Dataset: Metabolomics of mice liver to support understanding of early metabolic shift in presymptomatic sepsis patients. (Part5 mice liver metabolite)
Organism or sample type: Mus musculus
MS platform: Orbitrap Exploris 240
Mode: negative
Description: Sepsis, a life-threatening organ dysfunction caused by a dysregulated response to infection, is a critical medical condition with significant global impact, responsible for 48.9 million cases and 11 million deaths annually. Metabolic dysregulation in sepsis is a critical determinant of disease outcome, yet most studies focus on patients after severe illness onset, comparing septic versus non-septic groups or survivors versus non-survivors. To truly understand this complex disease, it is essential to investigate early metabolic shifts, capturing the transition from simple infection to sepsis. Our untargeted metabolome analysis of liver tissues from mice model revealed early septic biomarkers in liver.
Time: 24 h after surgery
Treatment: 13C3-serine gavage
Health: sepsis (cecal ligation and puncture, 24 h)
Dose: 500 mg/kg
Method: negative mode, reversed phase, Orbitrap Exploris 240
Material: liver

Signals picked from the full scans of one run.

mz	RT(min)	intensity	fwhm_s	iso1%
387.237	5.69	5.9e4	3	-
164.836	5.70	1.7e5	25	-
547.220	5.70	1.6e5	3	-
193.877	5.70	9.2e4	12	-
240.855	5.70	7.1e4	11	-
332.183	5.71	1.3e5	3	-
921.966	5.71	1.3e5	3	97
157.872	5.71	1.3e5	29	-
215.869	5.72	3.8e5	11	-
231.135	5.72	2.8e5	3	-
127.870	5.72	2.2e5	11	-
227.894	5.72	2.2e5	12	-
229.874	5.72	2.1e5	12	-
183.848	5.72	1.9e5	23	-
219.845	5.72	1.5e5	10	-
326.830	5.72	1.4e5	12	11
346.162	5.72	1.3e5	3	-
221.843	5.72	1.1e5	11	-
248.887	5.72	1.0e5	12	-
153.900	5.72	8.1e4	26	-
167.928	5.72	8.1e4	12	-
231.871	5.72	8.0e4	11	-
257.913	5.72	7.9e4	11	-
320.023	5.72	5.7e4	3	-
815.391	5.72	5.3e4	3	34
180.900	5.73	2.8e5	56	-
137.899	5.73	1.9e5	12	-
207.931	5.73	1.9e5	13	-
239.903	5.73	1.7e5	12	-
211.918	5.73	1.5e5	12	-
389.053	5.73	1.4e5	3	-
379.024	5.73	1.3e5	3	-
256.955	5.73	1.2e5	33	-
368.995	5.73	1.1e5	3	-
358.123	5.73	9.8e4	3	-
182.897	5.73	9.8e4	56	-
344.055	5.73	8.0e4	3	-
338.184	5.73	7.3e4	3	-
131.035	5.73	5.9e4	3	-
227.104	5.73	5.9e4	3	-
125.873	5.74	3.4e5	11	-
170.871	5.74	2.6e5	33	-
217.866	5.74	2.5e5	11	-
371.266	5.74	1.4e5	3	-
187.861	5.74	1.3e5	23	-
338.136	5.74	1.3e5	3	-
205.840	5.74	1.1e5	11	-
207.837	5.74	1.1e5	11	-
197.902	5.74	1.1e5	11	-
197.890	5.74	8.5e4	28	-
213.915	5.74	5.3e4	11	-
89.024	5.75	3.8e5	7	-
185.845	5.75	1.2e5	23	-
189.858	5.75	9.9e4	27	-
149.887	5.75	9.5e4	13	-
727.342	5.75	7.0e4	3	-
361.117	5.75	5.3e4	3	-
917.413	5.75	5.1e4	3	-
273.109	5.76	2.1e5	3	-
543.326	5.76	9.6e4	3	-
424.058	5.76	6.6e4	2	-
358.198	5.78	2.9e5	3	-
471.294	5.78	8.4e4	3	-
277.120	5.78	7.3e4	6	-
403.068	5.78	6.7e4	3	-
302.172	5.78	6.5e4	3	-
367.003	5.78	5.2e4	3	-
272.023	5.79	3.4e5	3	-
308.989	5.79	3.2e5	3	-
527.110	5.79	3.0e5	3	-
526.103	5.79	2.9e5	3	-
421.210	5.79	2.8e5	3	24
344.965	5.79	2.8e5	3	-
317.020	5.79	2.7e5	3	-
281.099	5.79	2.6e5	3	-
318.029	5.79	2.4e5	3	-
155.874	5.79	2.0e5	28	-
254.080	5.79	1.6e5	3	-
286.091	5.79	1.4e5	3	-
288.067	5.79	1.3e5	3	-
417.953	5.79	1.1e5	3	-
353.967	5.79	9.9e4	3	-
244.100	5.79	9.7e4	3	-
366.982	5.79	9.1e4	3	-
146.082	5.79	8.5e4	2	-
330.167	5.79	8.1e4	5	-
380.942	5.79	8.0e4	3	-
288.156	5.79	7.9e4	3	-
370.995	5.79	7.6e4	3	-
301.026	5.79	7.4e4	3	-
304.996	5.79	7.2e4	3	-
386.016	5.79	6.7e4	3	-
378.945	5.79	6.7e4	3	-
335.019	5.79	6.6e4	3	-
313.026	5.79	6.5e4	3	-
347.970	5.79	6.4e4	3	-
331.006	5.79	5.9e4	3	-
407.924	5.79	5.8e4	3	-
354.078	5.79	5.6e4	3	-
219.101	5.79	5.6e4	3	-
351.970	5.79	5.5e4	3	-
256.077	5.79	5.2e4	3	-
102.949	5.80	3.1e5	9	-
350.172	5.80	2.1e5	3	-
543.108	5.80	1.4e5	3	-
507.131	5.80	1.2e5	3	-
331.162	5.80	9.6e4	3	-
329.998	5.80	8.2e4	3	-
380.031	5.81	1.1e5	3	-
589.286	5.81	8.7e4	3	-
370.002	5.81	7.7e4	3	-
385.008	5.81	7.2e4	4	-
350.136	5.81	6.6e4	3	-
274.141	5.81	6.5e4	3	-
519.135	5.81	5.6e4	3	-
377.183	5.81	5.5e4	3	-
272.162	5.82	1.1e5	3	-
204.124	5.82	8.3e4	3	-
392.035	5.82	6.9e4	3	-
382.006	5.82	6.7e4	3	-
348.159	5.82	6.3e4	3	-
374.981	5.82	6.3e4	3	-
316.152	5.82	5.9e4	3	-
332.031	5.83	1.7e5	2	-
286.177	5.83	1.5e5	5	-
322.003	5.83	1.4e5	3	-
311.974	5.83	7.6e4	3	-
245.114	5.84	3.5e5	3	-
366.016	5.84	1.9e5	3	-
227.104	5.84	1.8e5	3	-
355.987	5.84	1.6e5	3	-
657.358	5.84	9.2e4	3	35
130.087	5.84	8.2e4	3	-
492.145	5.85	3.7e5	2	-
371.230	5.85	3.4e5	3	-
327.986	5.85	2.9e5	3	-
301.050	5.85	2.1e5	3	-
326.998	5.85	1.8e5	3	-
300.042	5.85	1.7e5	3	-
344.183	5.85	1.7e5	3	-
549.235	5.85	1.5e5	3	-
318.149	5.85	1.2e5	3	-
290.013	5.85	8.5e4	4	-
446.980	5.85	8.0e4	3	-
317.094	5.85	7.7e4	3	-
298.141	5.85	7.6e4	3	-
344.051	5.85	6.7e4	3	-
414.034	5.85	6.3e4	2	-
369.037	5.85	5.8e4	3	-
157.134	5.85	5.7e4	3	-
293.018	5.85	5.7e4	3	-
291.021	5.86	2.2e5	3	-
670.301	5.86	1.0e5	3	51
421.221	5.86	1.0e5	3	-
269.112	5.86	9.4e4	3	-
303.050	5.86	8.6e4	3	-
399.272	5.86	7.4e4	3	-
305.081	5.86	6.0e4	2	-
288.157	5.88	2.2e5	3	-
324.133	5.88	1.7e5	3	-
486.179	5.88	1.5e5	3	-
402.150	5.88	1.3e5	3	-
433.267	5.88	1.2e5	3	-
321.031	5.88	1.2e5	3	-
387.225	5.88	8.9e4	3	-
463.278	5.89	3.2e5	3	-
304.130	5.89	2.4e5	3	-
356.000	5.89	2.2e5	3	-
322.020	5.89	1.6e5	3	-
357.997	5.89	1.4e5	3	-
516.189	5.89	1.3e5	3	-
331.060	5.89	1.3e5	3	-
552.166	5.89	1.2e5	3	-
302.161	5.89	1.1e5	3	-
357.008	5.89	8.9e4	3	-
299.123	5.89	8.0e4	3	-
333.060	5.89	7.1e4	3	-
359.005	5.89	5.4e4	3	-
399.047	5.89	5.4e4	3	-
587.246	5.90	2.0e5	3	48
391.199	5.90	1.2e5	3	-
415.232	5.90	8.2e4	3	-
136.910	5.91	3.1e5	66	-
459.171	5.91	2.9e5	3	-
279.084	5.91	1.8e5	3	-
381.155	5.91	1.6e5	3	-
514.197	5.91	6.6e4	3	30
331.178	5.91	6.2e4	3	-
217.866	5.92	1.9e5	11	-
459.221	5.92	1.6e5	3	-
435.186	5.92	9.4e4	3	-
123.902	5.92	6.1e4	7	-
89.024	5.93	3.7e5	11	-
358.198	5.93	2.3e5	3	14
497.237	5.93	1.6e5	3	32
277.123	5.93	8.7e4	3	-
343.130	5.93	7.2e4	3	-
172.991	5.94	2.3e5	3	-
354.021	5.94	1.9e5	3	-
355.028	5.94	1.5e5	3	-
